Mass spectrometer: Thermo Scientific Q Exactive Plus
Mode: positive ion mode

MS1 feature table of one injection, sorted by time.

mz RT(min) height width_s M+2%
660.3917 11.36 2.5e6 3 -
538.3385 11.36 1.5e6 3 -
562.3246 11.36 1.2e6 5 -
368.2645 11.36 1.1e6 9 -
654.7163 11.36 9.8e5 3 -
561.6427 11.36 7.2e5 2 -
649.0411 11.36 6.4e5 3 -
675.0674 11.38 2.2e6 4 -
576.9996 11.38 1.3e6 6 -
669.3916 11.38 6.2e5 4 -
689.7424 11.39 1.8e6 4 -
591.6747 11.39 1.4e6 5 -
599.6731 11.39 8.6e5 3 -
684.0671 11.39 7.5e5 4 -
672.7161 11.39 6.1e5 2 -
704.4179 11.40 1.9e6 4 -
665.3870 11.40 1.1e6 6 -
693.0671 11.40 7.1e5 3 -
469.1105 11.42 4.1e6 4 -
237.0758 11.42 1.4e6 4 -
606.3500 11.42 1.4e6 4 -
719.0935 11.42 1.2e6 6 -
607.3127 11.42 9.8e5 5 -
488.7962 11.42 8.7e5 3 -
385.0912 11.42 6.5e5 3 -
489.0472 11.42 6.5e5 3 -
733.7688 11.43 1.2e6 6 -
499.8027 11.43 1.2e6 3 -
621.0253 11.43 1.2e6 9 -
500.0538 11.43 1.0e6 3 -
679.7268 11.43 9.0e5 7 -
680.3954 11.43 6.5e5 7 -
643.3627 11.43 6.3e5 7 -
482.7758 11.43 5.9e5 3 -
577.0993 11.44 2.4e6 6 -
566.0928 11.44 2.3e6 6 -
576.8487 11.44 2.0e6 6 -
565.8421 11.44 1.9e6 6 -
511.0600 11.44 1.4e6 3 -
635.7006 11.44 1.3e6 7 -
510.8094 11.44 1.3e6 3 -
748.4442 11.44 8.8e5 4 -
560.0730 11.44 7.7e5 6 -
572.8432 11.44 7.4e5 6 -
709.0777 11.44 7.0e5 6 -
553.0721 11.44 6.9e5 6 -
588.1058 11.46 2.2e6 6 -
587.8550 11.46 1.9e6 6 -
512.2676 11.46 1.9e6 4 -
522.0665 11.46 1.7e6 3 -
521.8158 11.46 1.4e6 4 -
650.3756 11.46 1.0e6 7 -
665.0514 11.46 9.6e5 7 -
579.3420 11.46 7.7e5 2 -
588.6073 11.46 7.7e5 6 -
575.3362 11.46 7.6e5 6 -
723.7532 11.46 6.9e5 6 -
571.3284 11.46 6.5e5 13 -
575.5869 11.46 6.5e5 5 -
577.6010 11.46 6.4e5 6 -
564.5801 11.46 6.1e5 5 -
599.1124 11.47 2.6e6 6 -
543.8288 11.47 2.0e6 4 -
598.8616 11.47 1.9e6 6 -
544.0798 11.47 1.9e6 4 -
532.8223 11.47 1.8e6 4 -
533.0732 11.47 1.6e6 4 -
680.0612 11.47 9.4e5 7 -
582.0856 11.47 9.1e5 5 -
590.5994 11.47 8.5e5 5 -
586.0919 11.47 8.0e5 5 -
539.8237 11.47 7.9e5 3 -
665.7203 11.47 7.9e5 7 -
539.5721 11.47 7.8e5 3 -
520.0527 11.47 7.5e5 3 -
528.8169 11.47 7.3e5 2 -
583.5983 11.47 7.2e5 6 -
581.8348 11.47 7.2e5 6 -
599.6134 11.47 7.2e5 5 -
583.8493 11.47 7.0e5 6 -
535.3148 11.47 6.5e5 3 -
595.1077 11.47 6.4e5 5 -
738.4285 11.47 6.1e5 6 -
531.0592 11.47 6.1e5 6 -
524.3092 11.47 6.0e5 3 -
520.3035 11.47 5.9e5 4 -
621.1255 11.48 2.4e6 6 -
555.0864 11.48 2.3e6 6 -
610.1189 11.48 2.2e6 6 -
554.8357 11.48 2.1e6 6 -
620.8745 11.48 2.0e6 6 -
609.8683 11.48 1.8e6 6 -
525.3109 11.48 1.0e6 4 -
608.3555 11.48 9.1e5 5 -
553.3223 11.48 9.0e5 6 -
593.0922 11.48 8.8e5 6 -
621.6270 11.48 8.7e5 5 -
605.8624 11.48 8.6e5 5 -
525.5616 11.48 8.1e5 4 -
604.0989 11.48 8.1e5 5 -
